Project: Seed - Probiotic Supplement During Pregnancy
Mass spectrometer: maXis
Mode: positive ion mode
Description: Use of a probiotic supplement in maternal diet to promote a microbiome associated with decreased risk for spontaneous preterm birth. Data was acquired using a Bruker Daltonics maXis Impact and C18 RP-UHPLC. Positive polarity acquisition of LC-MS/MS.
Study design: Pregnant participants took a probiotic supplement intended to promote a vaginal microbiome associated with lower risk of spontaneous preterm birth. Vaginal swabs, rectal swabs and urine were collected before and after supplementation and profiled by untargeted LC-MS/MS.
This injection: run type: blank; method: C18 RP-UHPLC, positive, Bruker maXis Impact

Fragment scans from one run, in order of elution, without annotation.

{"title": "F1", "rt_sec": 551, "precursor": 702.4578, "mzs": [87.044, 117.091, 644.013, 698.972, 699.477, 699.979, 700.482, 702.456], "intensities": [36, 34, 25, 435, 818, 575, 200, 999]}

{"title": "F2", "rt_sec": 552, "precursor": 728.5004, "mzs": [724.969, 725.474, 725.969, 726.488, 728.500], "intensities": [46, 38, 17, 6, 999]}

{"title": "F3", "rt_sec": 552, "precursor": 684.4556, "mzs": [115.076, 184.888, 661.453, 661.956, 662.455, 662.969, 680.943, 681.442, 681.946, 682.450, 684.456], "intensities": [16, 33, 55, 51, 13, 12, 258, 204, 92, 35, 999]}

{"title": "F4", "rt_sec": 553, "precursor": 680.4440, "mzs": [184.887, 337.101, 338.111, 365.136, 661.455, 661.953, 677.456, 677.940, 680.443], "intensities": [20, 24, 23, 57, 80, 48, 41, 43, 999]}

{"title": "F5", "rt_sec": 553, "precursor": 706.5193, "mzs": [87.043, 99.079, 101.096, 108.086, 115.075, 116.967, 117.092, 137.105, 157.122, 166.127, 175.133, 233.175, 291.218, 367.269, 577.266, 651.342, 680.945, 702.466, 702.961, 703.459, 703.958, 704.449, 704.956], "intensities": [229, 107, 67, 207, 140, 55, 365, 122, 109, 65, 578, 141, 75, 79, 62, 89, 57, 64, 881, 999, 172, 128, 80]}

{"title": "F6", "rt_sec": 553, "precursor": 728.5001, "mzs": [724.967, 725.472, 728.500], "intensities": [7, 11, 999]}

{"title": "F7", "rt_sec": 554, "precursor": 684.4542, "mzs": [185.891, 621.412, 661.452, 661.955, 662.455, 680.944, 681.444, 681.951, 682.455, 684.454], "intensities": [18, 19, 80, 47, 29, 256, 186, 109, 35, 999]}

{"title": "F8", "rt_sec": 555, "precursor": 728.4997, "mzs": [727.493, 727.993, 728.500], "intensities": [32, 21, 999]}

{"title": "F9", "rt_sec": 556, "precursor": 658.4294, "mzs": [80.949, 595.366, 656.442, 658.428], "intensities": [36, 34, 38, 999]}

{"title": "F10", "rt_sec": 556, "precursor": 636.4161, "mzs": [73.064, 283.262, 311.297, 633.141, 633.430, 634.158, 636.415], "intensities": [31, 39, 27, 31, 40, 31, 999]}

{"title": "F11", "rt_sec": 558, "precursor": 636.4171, "mzs": [184.889, 283.258, 311.286, 333.202, 633.152, 633.443, 634.154, 634.444, 636.417], "intensities": [67, 78, 51, 53, 66, 96, 114, 44, 999]}

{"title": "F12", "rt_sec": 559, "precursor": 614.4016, "mzs": [611.417, 614.403], "intensities": [82, 999]}

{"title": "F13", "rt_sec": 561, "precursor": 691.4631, "mzs": [115.075, 297.028, 315.031, 687.959, 688.442, 688.904, 689.520, 691.466], "intensities": [45, 67, 53, 51, 61, 55, 264, 999]}

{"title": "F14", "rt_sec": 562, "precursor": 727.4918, "mzs": [337.103, 724.405, 725.474, 727.492], "intensities": [10, 23, 11, 999]}

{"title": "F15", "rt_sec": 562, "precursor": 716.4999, "mzs": [115.076, 117.091, 387.238, 445.281, 503.315, 505.345, 619.401, 690.470, 690.973, 713.475, 713.976, 714.480, 714.979], "intensities": [123, 30, 45, 48, 37, 33, 32, 57, 62, 999, 837, 373, 113]}

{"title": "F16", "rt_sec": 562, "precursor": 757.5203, "mzs": [190.900, 728.497, 753.990, 755.506, 757.521], "intensities": [6, 6, 9, 6, 999]}

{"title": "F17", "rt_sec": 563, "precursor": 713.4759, "mzs": [81.032, 115.075, 128.952, 387.239, 427.265, 445.278, 447.289, 505.332, 619.401, 690.474, 690.979, 691.484, 709.971, 710.971, 713.477], "intensities": [11, 39, 11, 14, 11, 13, 20, 20, 12, 47, 19, 15, 12, 12, 999]}

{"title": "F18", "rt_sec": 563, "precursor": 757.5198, "mzs": [756.510, 757.008, 757.342, 757.522], "intensities": [9, 15, 6, 999]}

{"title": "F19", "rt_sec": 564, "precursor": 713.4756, "mzs": [115.075, 284.813, 387.239, 503.315, 690.475, 690.965, 691.990, 711.143, 713.476], "intensities": [17, 10, 12, 12, 31, 28, 12, 9, 999]}

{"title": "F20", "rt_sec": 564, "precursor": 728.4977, "mzs": [725.519, 726.480, 726.987, 728.498], "intensities": [25, 133, 95, 999]}

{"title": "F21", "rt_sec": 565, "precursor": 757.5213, "mzs": [756.513, 757.015, 757.521], "intensities": [24, 17, 999]}

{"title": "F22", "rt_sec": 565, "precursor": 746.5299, "mzs": [81.031, 99.080, 115.076, 117.091, 118.094, 157.102, 157.122, 175.132, 186.123, 215.147, 233.175, 255.156, 291.218, 313.196, 331.207, 371.240, 389.251, 390.257, 429.283, 445.283, 447.295, 448.299, 503.321, 505.337, 506.339, 545.373, 561.362, 563.376, 564.380, 621.418, 622.421, 677.445, 679.462, 680.471, 737.502, 738.507], "intensities": [143, 182, 194, 979, 140, 318, 283, 665, 371, 127, 332, 242, 148, 391, 401, 212, 830, 196, 119, 120, 999, 242, 165, 776, 224, 111, 175, 789, 155, 579, 224, 126, 573, 207, 382, 157]}

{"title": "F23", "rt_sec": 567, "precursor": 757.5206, "mzs": [756.513, 757.018, 757.521], "intensities": [44, 32, 999]}

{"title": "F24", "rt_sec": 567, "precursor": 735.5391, "mzs": [59.052, 79.065, 87.043, 99.080, 101.095, 108.086, 115.074, 116.079, 117.090, 118.095, 137.106, 157.122, 160.141, 166.127, 175.133, 176.134, 195.148, 233.176, 234.178, 251.182, 284.812, 291.217, 309.222, 349.254, 367.265, 425.313], "intensities": [48, 45, 224, 381, 46, 519, 349, 72, 865, 60, 380, 391, 51, 96, 999, 84, 71, 324, 60, 52, 47, 63, 42, 51, 150, 101]}

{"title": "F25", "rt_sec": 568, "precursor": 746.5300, "mzs": [81.031, 99.080, 115.076, 117.090, 157.102, 157.121, 175.133, 186.123, 233.176, 255.158, 313.198, 331.210, 371.240, 387.235, 389.253, 390.254, 445.278, 447.294, 448.294, 487.330, 503.317, 505.336, 506.340, 561.359, 563.376, 564.380, 603.413, 619.404, 621.418, 622.419, 677.448, 679.462, 680.470, 735.489, 737.503, 738.512], "intensities": [209, 204, 420, 999, 261, 245, 640, 270, 327, 150, 357, 280, 221, 147, 899, 171, 169, 845, 243, 107, 183, 787, 208, 164, 622, 210, 102, 122, 753, 205, 120, 478, 161, 121, 385, 135]}

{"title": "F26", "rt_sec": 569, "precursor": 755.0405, "mzs": [115.077, 117.091, 157.103, 175.129, 233.173, 284.817, 331.215, 389.247, 447.295, 505.341, 506.342, 563.377, 621.425, 679.472, 737.523, 751.525, 752.490, 753.001, 753.476], "intensities": [372, 765, 609, 361, 453, 524, 482, 850, 999, 372, 354, 946, 570, 414, 599, 609, 570, 358, 524]}

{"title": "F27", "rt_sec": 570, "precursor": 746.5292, "mzs": [81.030, 99.080, 115.075, 117.091, 156.094, 157.103, 157.121, 175.133, 186.123, 233.175, 255.157, 313.198, 331.210, 371.243, 387.237, 389.252, 390.258, 429.283, 445.278, 447.293, 448.297, 503.318, 505.335, 506.341, 561.363, 563.379, 564.384, 619.409, 621.421, 622.426, 677.446, 679.462, 680.463, 735.491, 737.503, 738.506], "intensities": [231, 328, 712, 966, 117, 304, 234, 579, 299, 337, 173, 298, 228, 152, 433, 840, 152, 133, 335, 999, 259, 298, 740, 272, 241, 668, 243, 252, 410, 202, 179, 493, 172, 132, 435, 176]}

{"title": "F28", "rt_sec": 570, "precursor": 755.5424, "mzs": [117.091, 156.094, 175.133, 331.206, 389.250, 447.296, 505.331, 564.380, 679.465, 727.989, 737.503, 749.718, 753.011, 753.390, 753.963], "intensities": [806, 432, 432, 619, 806, 578, 999, 708, 401, 416, 468, 598, 458, 432, 484]}

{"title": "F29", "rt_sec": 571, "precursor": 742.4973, "mzs": [81.031, 99.080, 115.075, 117.090, 156.095, 157.103, 157.120, 173.118, 175.131, 185.117, 186.120, 233.176, 311.184, 313.198, 331.208, 387.236, 388.237, 389.252, 445.276, 447.293, 448.297, 503.321, 505.337, 506.333, 561.362, 563.381, 564.382, 619.406, 621.422, 622.427, 677.450, 679.465, 719.493, 737.507, 738.518, 742.496], "intensities": [76, 173, 529, 227, 88, 114, 74, 92, 140, 66, 61, 78, 67, 81, 100, 185, 58, 155, 203, 308, 67, 157, 229, 65, 161, 203, 78, 81, 149, 95, 81, 149, 77, 120, 67, 999]}

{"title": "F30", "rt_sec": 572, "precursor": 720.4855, "mzs": [87.045, 717.427, 717.496, 720.482], "intensities": [51, 65, 52, 999]}

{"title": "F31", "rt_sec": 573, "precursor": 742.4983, "mzs": [81.029, 97.064, 115.076, 117.092, 156.094, 175.130, 233.176, 311.183, 329.196, 331.207, 387.237, 389.251, 427.263, 429.282, 445.281, 446.281, 447.299, 503.318, 505.341, 561.362, 562.364, 563.373, 619.405, 621.417, 675.421, 677.445, 679.459, 719.494, 719.990, 720.505, 735.497, 737.504, 739.502, 739.560, 740.576, 742.497], "intensities": [15, 10, 67, 37, 21, 23, 15, 18, 24, 11, 33, 19, 11, 11, 49, 13, 22, 25, 27, 38, 16, 27, 10, 26, 10, 12, 19, 65, 32, 23, 15, 18, 11, 13, 15, 999]}

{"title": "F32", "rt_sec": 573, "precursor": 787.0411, "mzs": [284.811, 447.296, 756.515, 757.506, 758.017, 758.513, 759.036, 785.026, 785.535, 787.044], "intensities": [21, 12, 10, 19, 14, 10, 13, 11, 19, 999]}

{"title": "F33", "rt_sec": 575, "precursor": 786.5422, "mzs": [783.596, 786.542], "intensities": [6, 999]}

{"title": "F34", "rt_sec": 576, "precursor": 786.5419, "mzs": [785.532, 786.035, 786.542, 786.670], "intensities": [33, 26, 999, 5]}

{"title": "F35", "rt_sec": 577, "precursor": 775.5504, "mzs": [81.030, 99.080, 101.096, 115.075, 117.090, 157.103, 157.121, 175.132, 186.123, 197.115, 215.142, 233.174, 255.156, 291.217, 313.197, 331.209, 371.238, 389.250, 390.255, 429.279, 445.275, 447.293, 448.294, 487.323, 505.337, 506.340, 561.359, 563.375, 564.380, 619.405, 621.422, 622.417, 677.448, 679.464, 680.470, 737.503], "intensities": [131, 208, 136, 384, 999, 396, 392, 563, 307, 138, 174, 346, 220, 151, 337, 538, 166, 936, 166, 208, 189, 802, 223, 164, 704, 147, 140, 596, 288, 178, 631, 301, 129, 608, 168, 613]}

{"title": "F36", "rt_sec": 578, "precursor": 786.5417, "mzs": [785.534, 786.034, 786.542], "intensities": [50, 48, 999]}

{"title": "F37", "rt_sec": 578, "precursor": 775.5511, "mzs": [81.031, 99.080, 115.075, 117.091, 157.104, 175.132, 186.124, 206.140, 215.146, 233.175, 255.156, 291.216, 313.197, 331.209, 371.241, 387.236, 389.252, 390.255, 429.287, 445.279, 447.293, 448.298, 503.317, 505.335, 506.338, 561.363, 563.377, 564.380, 619.408, 621.420, 622.424, 677.444, 679.461, 680.471, 737.505, 738.504], "intensities": [128, 249, 343, 797, 408, 672, 412, 94, 151, 336, 116, 111, 304, 388, 228, 143, 999, 209, 132, 194, 917, 214, 184, 783, 212, 175, 689, 238, 166, 647, 192, 134, 566, 198, 474, 161]}

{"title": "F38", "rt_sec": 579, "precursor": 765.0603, "mzs": [79.065, 87.044, 97.064, 99.080, 101.095, 108.085, 115.075, 117.090, 118.100, 137.106, 157.122, 158.124, 159.138, 166.127, 175.132, 176.137, 215.158, 233.171, 251.191, 291.218, 309.226, 349.257, 367.270, 425.312, 483.342, 719.487, 762.570, 763.501], "intensities": [103, 260, 58, 494, 54, 630, 335, 999, 42, 462, 383, 61, 51, 131, 698, 122, 64, 297, 63, 138, 139, 49, 72, 88, 56, 59, 41, 74]}

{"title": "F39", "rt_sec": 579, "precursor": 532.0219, "mzs": [174.070, 184.889, 249.066, 261.145, 316.799, 318.793, 336.812, 381.807, 408.790, 532.023], "intensities": [130, 156, 110, 61, 127, 81, 83, 99, 93, 999]}

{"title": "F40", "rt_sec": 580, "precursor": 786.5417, "mzs": [785.534, 786.036, 786.542], "intensities": [93, 76, 999]}
